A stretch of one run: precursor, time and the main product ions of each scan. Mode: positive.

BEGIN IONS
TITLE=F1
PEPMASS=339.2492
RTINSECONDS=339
76.029 8
91.063 7
107.050 7
111.120 8
125.065 9
162.166 7
218.958 7
271.076 7
299.171 6
317.186 7
337.027 6
337.104 100
337.197 14
339.249 29
END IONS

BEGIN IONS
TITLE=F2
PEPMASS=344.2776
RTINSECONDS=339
109.104 35
187.095 30
218.161 35
262.017 34
272.151 29
301.188 29
303.122 30
314.156 34
325.173 33
325.220 34
328.207 33
341.150 29
342.370 100
344.279 59
END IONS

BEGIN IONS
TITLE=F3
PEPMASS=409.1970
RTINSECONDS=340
76.026 9
188.109 11
227.104 9
267.197 9
269.982 12
275.055 8
288.960 9
294.159 10
330.125 12
369.154 9
383.285 12
407.111 9
407.240 28
409.197 100
END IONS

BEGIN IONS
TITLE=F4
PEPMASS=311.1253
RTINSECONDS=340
150.105 53
151.072 47
157.117 43
166.111 43
168.978 50
199.076 41
228.104 44
262.165 40
276.172 49
277.931 44
293.204 41
293.238 50
295.229 42
311.125 100
END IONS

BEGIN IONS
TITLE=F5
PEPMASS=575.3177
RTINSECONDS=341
179.111 80
289.149 77
311.132 71
312.134 81
323.208 72
337.112 94
366.089 85
387.285 100
403.198 83
404.221 74
430.858 84
521.376 72
537.333 77
569.816 75
END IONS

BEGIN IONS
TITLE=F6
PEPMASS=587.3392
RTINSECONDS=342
197.801 50
221.143 46
251.160 49
257.086 45
343.119 55
369.261 48
391.157 46
397.219 59
407.095 46
415.236 100
419.109 49
569.329 68
585.374 47
587.346 78
END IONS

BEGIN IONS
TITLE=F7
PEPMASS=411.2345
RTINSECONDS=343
116.079 28
130.057 28
177.107 23
215.062 23
222.017 23
296.341 25
307.102 23
331.164 23
350.208 23
355.119 30
375.285 24
384.174 24
408.301 25
411.236 100
END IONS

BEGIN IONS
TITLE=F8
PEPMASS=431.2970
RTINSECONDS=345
113.128 7
133.084 7
137.099 8
143.103 7
177.114 7
186.089 7
223.062 7
230.050 7
241.125 8
308.866 10
333.133 7
403.250 8
414.720 8
431.297 100
END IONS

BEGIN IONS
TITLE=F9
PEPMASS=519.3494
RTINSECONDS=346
155.145 43
169.094 37
201.999 41
243.163 38
301.129 41
309.146 38
400.338 36
465.330 41
499.280 38
501.323 41
511.917 36
517.279 49
517.318 41
519.351 100
END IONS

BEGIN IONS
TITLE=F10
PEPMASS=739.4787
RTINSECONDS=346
336.184 19
379.279 15
390.264 18
394.004 15
400.206 15
417.054 17
441.892 16
507.675 17
705.146 15
710.964 15
735.945 16
736.350 19
737.533 26
739.480 100
END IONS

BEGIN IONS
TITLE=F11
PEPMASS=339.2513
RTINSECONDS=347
123.017 25
133.086 19
186.214 20
198.134 20
247.152 25
277.244 18
279.195 37
299.170 22
300.170 19
317.168 15
322.175 20
337.110 29
337.232 16
339.252 100
END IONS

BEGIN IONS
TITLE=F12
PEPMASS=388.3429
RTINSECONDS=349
188.117 15
198.908 15
218.128 19
250.095 17
269.252 34
270.250 19
288.825 13
317.104 16
332.149 13
343.134 14
369.150 13
379.201 13
386.323 20
388.341 100
END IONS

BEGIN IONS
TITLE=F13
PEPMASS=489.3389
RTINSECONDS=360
193.835 18
233.115 16
275.170 14
276.099 16
349.288 16
363.122 14
383.155 24
406.172 27
417.793 14
486.954 13
487.277 16
487.307 14
487.353 14
489.335 100
END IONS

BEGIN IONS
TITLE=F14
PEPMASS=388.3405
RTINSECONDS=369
106.090 4
114.091 5
132.104 4
138.089 5
149.027 5
256.282 4
283.263 22
284.269 6
316.275 4
349.175 4
355.220 4
365.705 4
386.263 7
388.342 100
END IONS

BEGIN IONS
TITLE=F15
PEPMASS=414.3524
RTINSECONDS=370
233.236 21
239.179 18
267.040 17
295.261 31
296.261 20
303.163 24
327.184 20
364.161 25
373.175 16
379.809 27
412.255 18
412.344 36
412.729 20
414.354 100
END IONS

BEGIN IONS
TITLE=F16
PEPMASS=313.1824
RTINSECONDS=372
105.086 52
135.045 72
136.055 44
153.095 38
173.139 40
185.027 32
216.117 32
231.029 44
235.207 35
273.009 38
295.205 39
295.229 37
306.112 37
311.153 100
END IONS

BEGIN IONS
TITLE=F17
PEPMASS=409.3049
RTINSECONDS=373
117.067 66
130.057 64
165.089 72
217.121 61
236.093 61
299.088 61
362.689 79
362.924 66
371.260 94
375.251 72
390.189 72
393.727 84
407.235 66
409.309 100
END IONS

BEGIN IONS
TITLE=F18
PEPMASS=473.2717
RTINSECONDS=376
116.074 53
119.089 58
227.196 43
228.203 48
255.169 45
271.167 59
309.667 53
403.213 62
452.378 49
453.217 52
453.317 50
455.308 44
471.325 44
473.268 100
END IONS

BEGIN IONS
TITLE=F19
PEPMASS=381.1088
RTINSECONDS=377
91.051 77
139.157 100
163.115 88
251.087 82
273.321 82
279.153 69
323.236 78
324.285 62
333.172 83
338.688 71
358.197 83
359.207 71
378.712 82
379.190 66
END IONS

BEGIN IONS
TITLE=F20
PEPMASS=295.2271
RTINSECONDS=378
95.050 30
121.100 28
133.068 29
143.129 35
160.134 100
161.132 30
169.094 32
189.129 30
217.192 31
239.234 34
242.199 29
277.213 48
279.103 29
293.247 33
END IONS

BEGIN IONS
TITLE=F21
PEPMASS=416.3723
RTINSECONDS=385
124.123 9
132.098 7
155.098 10
209.048 8
213.006 8
239.099 9
295.136 7
297.277 51
298.269 9
319.282 13
402.750 7
414.255 12
414.358 17
416.370 100
END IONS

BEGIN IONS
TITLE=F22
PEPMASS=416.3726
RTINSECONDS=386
115.077 16
177.135 17
203.069 15
227.125 16
261.135 20
297.275 30
298.286 24
327.200 17
345.209 20
362.708 18
373.167 16
396.725 18
414.359 31
416.373 100
END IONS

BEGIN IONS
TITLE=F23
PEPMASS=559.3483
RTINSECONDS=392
92.019 46
154.098 57
163.041 43
227.123 44
228.133 55
311.210 53
371.238 100
372.251 57
397.214 94
415.225 80
417.232 63
439.321 50
487.042 46
541.343 88
END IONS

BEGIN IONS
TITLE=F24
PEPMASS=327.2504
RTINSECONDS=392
115.051 22
147.087 27
153.023 19
191.996 17
198.950 19
199.045 17
201.134 19
209.062 24
230.134 17
242.137 20
257.143 23
281.168 17
325.322 39
327.249 100
END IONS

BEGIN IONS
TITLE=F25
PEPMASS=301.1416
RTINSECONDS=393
172.132 21
203.134 14
211.944 22
217.141 15
219.939 14
223.112 18
225.218 23
243.144 19
253.255 25
299.352 26
301.137 100
END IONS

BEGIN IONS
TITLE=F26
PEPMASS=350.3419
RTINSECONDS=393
120.085 14
158.951 14
166.086 16
195.031 16
228.013 14
295.214 14
299.191 18
308.222 19
309.337 16
311.164 16
323.293 17
325.738 19
344.203 14
350.341 100
END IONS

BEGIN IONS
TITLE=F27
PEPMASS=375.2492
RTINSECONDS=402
106.086 5
210.114 5
261.824 5
284.179 6
317.016 5
326.281 5
327.231 5
337.312 5
355.220 4
372.307 5
372.347 8
373.071 6
373.348 11
375.249 100
END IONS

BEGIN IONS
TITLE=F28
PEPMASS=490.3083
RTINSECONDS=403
165.025 24
221.134 24
298.981 23
316.176 25
345.220 23
395.229 26
446.787 32
454.773 24
480.337 25
486.331 25
487.303 23
487.372 32
488.359 65
490.307 100
END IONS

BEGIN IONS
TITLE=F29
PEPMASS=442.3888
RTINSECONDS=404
119.088 15
147.080 14
159.122 16
210.120 19
273.055 14
294.719 15
309.274 40
348.207 18
351.695 15
359.678 15
439.352 26
440.368 19
440.403 16
442.389 100
END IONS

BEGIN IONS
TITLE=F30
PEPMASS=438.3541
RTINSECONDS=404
132.095 11
158.099 10
166.090 14
188.104 12
271.141 11
273.157 12
307.269 11
315.178 22
360.154 11
365.180 11
366.725 13
384.322 11
402.263 15
438.352 100
END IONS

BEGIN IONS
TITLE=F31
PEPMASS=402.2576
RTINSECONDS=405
146.095 13
221.140 21
243.157 13
269.250 13
297.284 14
313.292 12
381.701 13
385.208 12
391.762 23
392.271 13
394.241 13
397.091 14
399.251 12
402.260 100
END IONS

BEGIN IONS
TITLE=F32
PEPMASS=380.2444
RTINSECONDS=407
129.132 33
155.098 24
173.134 25
223.071 29
243.017 19
295.167 28
317.909 19
350.703 26
361.254 19
377.245 31
377.741 19
378.190 20
378.241 21
380.244 100
END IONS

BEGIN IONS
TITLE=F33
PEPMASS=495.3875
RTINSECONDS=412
102.066 35
133.087 35
141.087 28
166.092 31
177.111 44
183.144 30
245.155 28
257.251 29
289.175 30
327.230 35
408.244 28
435.235 29
493.395 29
495.389 100
END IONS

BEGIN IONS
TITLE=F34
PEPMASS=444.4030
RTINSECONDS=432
158.109 10
262.168 9
285.183 10
303.281 10
311.293 38
312.296 20
313.299 10
325.311 10
327.108 10
418.440 10
436.461 9
440.925 9
442.862 9
444.403 100
END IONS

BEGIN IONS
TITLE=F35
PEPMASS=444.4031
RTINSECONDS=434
95.087 11
109.108 7
220.028 7
221.134 7
311.291 18
324.967 7
377.003 7
392.760 8
399.203 7
417.915 7
441.247 6
441.741 7
442.394 15
444.402 100
END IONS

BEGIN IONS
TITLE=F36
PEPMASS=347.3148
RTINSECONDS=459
108.051 45
111.115 29
133.086 26
133.111 42
151.100 100
193.215 35
205.875 34
221.051 38
310.168 35
327.206 51
327.288 39
345.083 30
345.198 44
347.318 26
END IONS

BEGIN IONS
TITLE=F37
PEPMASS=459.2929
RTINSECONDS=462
171.150 29
188.114 31
283.275 30
284.278 26
286.229 26
301.053 23
352.206 28
418.208 28
451.253 23
455.664 24
457.288 60
457.345 100
457.763 23
459.294 56
END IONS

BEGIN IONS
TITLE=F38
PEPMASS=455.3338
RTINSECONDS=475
140.145 5
149.095 5
225.007 5
295.270 4
317.246 5
328.232 5
328.294 5
330.168 5
375.208 4
435.713 4
436.890 5
453.320 5
453.351 8
455.333 100
END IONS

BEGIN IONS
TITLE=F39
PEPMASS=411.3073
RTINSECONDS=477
127.979 8
170.035 12
213.058 7
232.016 12
299.222 8
354.953 7
355.317 9
371.240 8
372.203 8
391.207 9
391.333 8
409.310 8
409.363 10
411.305 100
END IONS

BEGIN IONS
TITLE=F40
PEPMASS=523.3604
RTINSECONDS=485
223.088 3
245.134 4
268.261 4
309.702 3
323.236 4
341.190 4
381.305 4
446.236 4
483.212 3
497.533 4
520.085 5
520.794 4
521.341 18
523.358 100
END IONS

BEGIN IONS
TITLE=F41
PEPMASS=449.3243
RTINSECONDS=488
195.106 10
211.142 10
307.185 9
313.990 14
324.156 12
337.301 12
357.331 11
381.294 18
386.240 9
388.955 9
447.287 9
447.316 12
447.418 9
449.321 100
END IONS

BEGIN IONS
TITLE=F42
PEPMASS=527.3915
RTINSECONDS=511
95.052 14
209.039 13
217.112 11
239.188 12
246.142 15
319.141 16
468.744 16
510.162 12
524.361 54
525.288 29
525.326 13
525.404 14
525.450 12
527.390 100
END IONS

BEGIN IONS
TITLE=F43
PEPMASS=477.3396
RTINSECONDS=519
210.116 74
232.130 48
254.146 39
298.163 38
309.222 44
314.240 37
334.140 44
340.213 41
412.352 38
429.380 51
433.324 36
466.334 39
475.314 58
477.344 100
END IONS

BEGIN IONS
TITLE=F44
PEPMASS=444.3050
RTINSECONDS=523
155.177 5
187.141 4
211.189 5
290.125 5
375.081 4
401.341 4
405.042 4
409.351 4
433.817 4
441.317 4
441.354 6
441.758 5
442.767 5
444.303 100
END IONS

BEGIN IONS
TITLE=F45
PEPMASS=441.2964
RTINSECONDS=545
98.996 11
124.125 16
135.003 14
187.152 14
192.941 13
304.926 12
320.779 14
335.272 13
398.158 12
402.223 17
439.264 11
439.336 100
439.769 11
441.294 76
END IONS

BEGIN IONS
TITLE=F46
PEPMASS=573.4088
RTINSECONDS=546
134.103 11
158.132 12
214.155 15
243.181 14
245.134 16
299.171 12
317.183 22
403.017 12
407.304 16
441.348 12
570.614 16
571.506 12
571.703 16
573.410 100
END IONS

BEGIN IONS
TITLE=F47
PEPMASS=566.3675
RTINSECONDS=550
183.099 25
225.132 24
229.199 21
255.232 22
256.913 33
315.007 25
427.321 24
430.924 24
483.307 29
548.504 29
553.721 28
563.347 26
564.352 49
566.359 100
END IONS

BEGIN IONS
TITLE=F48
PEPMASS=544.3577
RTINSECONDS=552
122.072 16
135.004 17
166.090 16
259.074 13
285.159 13
338.977 12
406.949 18
451.980 12
524.301 13
541.510 12
541.825 16
541.857 24
542.265 12
544.357 100
END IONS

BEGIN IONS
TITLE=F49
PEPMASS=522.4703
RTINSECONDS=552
125.047 63
128.153 60
255.267 81
270.306 64
274.190 60
283.834 65
298.344 63
313.306 74
371.339 60
381.253 70
505.448 86
506.443 81
519.398 100
520.823 84
END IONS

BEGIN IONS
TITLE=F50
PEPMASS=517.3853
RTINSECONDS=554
135.008 8
160.095 7
163.004 8
233.118 16
234.122 9
315.007 14
347.127 7
349.322 7
415.320 8
430.335 8
452.552 9
454.744 9
515.360 15
517.386 100
END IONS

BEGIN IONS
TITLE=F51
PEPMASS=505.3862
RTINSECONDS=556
117.096 12
151.148 14
175.133 14
197.220 13
255.257 18
271.223 13
280.868 12
309.026 12
313.311 21
332.178 13
355.013 13
502.345 18
503.260 16
505.386 100
END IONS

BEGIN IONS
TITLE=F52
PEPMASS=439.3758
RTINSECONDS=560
105.068 4
232.025 6
253.781 7
256.184 4
301.063 5
371.163 6
401.485 5
410.366 5
428.346 5
430.267 4
436.220 5
437.237 25
437.370 9
439.375 100
END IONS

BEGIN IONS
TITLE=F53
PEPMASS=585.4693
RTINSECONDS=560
135.001 4
151.094 5
247.020 5
296.337 4
315.001 10
508.531 4
516.981 5
525.291 5
582.447 11
582.946 9
583.353 9
583.452 6
583.950 4
585.470 100
END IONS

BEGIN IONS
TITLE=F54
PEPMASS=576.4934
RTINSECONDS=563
131.064 45
173.077 37
185.891 37
223.091 47
233.175 37
293.180 34
315.013 39
331.203 37
371.221 40
439.894 37
551.702 46
562.169 42
573.419 59
576.496 100
END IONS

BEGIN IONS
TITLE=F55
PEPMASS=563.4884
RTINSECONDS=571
127.151 24
134.996 21
175.135 22
197.227 34
198.233 24
255.266 37
303.059 22
313.310 31
325.290 20
495.346 22
523.778 20
541.557 27
544.498 21
561.411 100
END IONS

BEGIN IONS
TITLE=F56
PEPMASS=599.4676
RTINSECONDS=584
212.156 27
219.203 27
244.991 32
268.966 31
270.981 41
276.281 27
339.175 29
359.249 32
411.362 100
412.363 77
534.347 34
597.313 26
597.397 51
597.538 28
END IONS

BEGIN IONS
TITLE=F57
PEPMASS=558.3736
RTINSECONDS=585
135.006 60
197.969 35
261.152 31
270.981 26
275.164 92
276.164 53
319.128 30
359.030 31
489.985 28
519.188 26
543.393 31
556.360 43
556.853 26
558.368 100
END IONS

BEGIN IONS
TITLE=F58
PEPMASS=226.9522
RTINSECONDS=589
90.979 43
124.954 25
155.064 49
158.099 29
158.972 100
161.855 7
172.102 79
184.024 61
184.981 44
197.118 53
200.139 47
225.132 72
END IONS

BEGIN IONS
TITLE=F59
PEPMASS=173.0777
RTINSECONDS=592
118.971 6
130.964 6
132.089 4
133.987 10
139.987 7
143.175 3
146.097 6
148.978 7
159.209 5
173.080 100
END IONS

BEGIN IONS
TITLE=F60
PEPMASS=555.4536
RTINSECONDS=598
142.939 9
213.044 9
216.928 8
348.936 9
353.071 9
376.972 8
469.206 8
552.371 8
553.253 9
553.306 14
553.339 15
553.432 20
553.914 11
555.456 100
END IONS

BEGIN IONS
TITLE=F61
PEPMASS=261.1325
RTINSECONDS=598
124.965 2
135.005 10
150.860 9
201.137 12
243.890 9
253.909 8
259.087 8
259.101 8
259.114 10
259.168 10
261.131 100
END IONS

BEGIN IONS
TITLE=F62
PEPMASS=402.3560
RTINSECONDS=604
123.114 31
150.987 41
234.094 39
256.060 32
272.792 32
283.272 54
315.989 50
319.907 29
343.053 44
350.782 51
363.345 40
369.743 32
400.405 28
402.354 100
END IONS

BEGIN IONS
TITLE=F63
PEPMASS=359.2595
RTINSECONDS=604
173.050 23
174.086 21
203.112 25
231.217 22
233.072 20
250.086 18
287.119 18
289.221 19
316.885 19
319.217 25
328.911 24
341.106 23
357.137 18
359.263 100
END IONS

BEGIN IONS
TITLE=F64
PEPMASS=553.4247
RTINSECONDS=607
142.941 17
288.920 15
333.933 15
381.029 15
500.183 16
510.410 18
511.291 16
512.260 18
519.505 15
550.365 17
550.416 18
550.626 36
551.347 20
553.428 100
END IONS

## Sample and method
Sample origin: Homo sapiens
Acquired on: maXis
Run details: clinical group: healthy; method: electrospray ionization (positive), C18 reverse phase, maXis Impact; extract: ethanol-water (1:1); material: skin swab
Project: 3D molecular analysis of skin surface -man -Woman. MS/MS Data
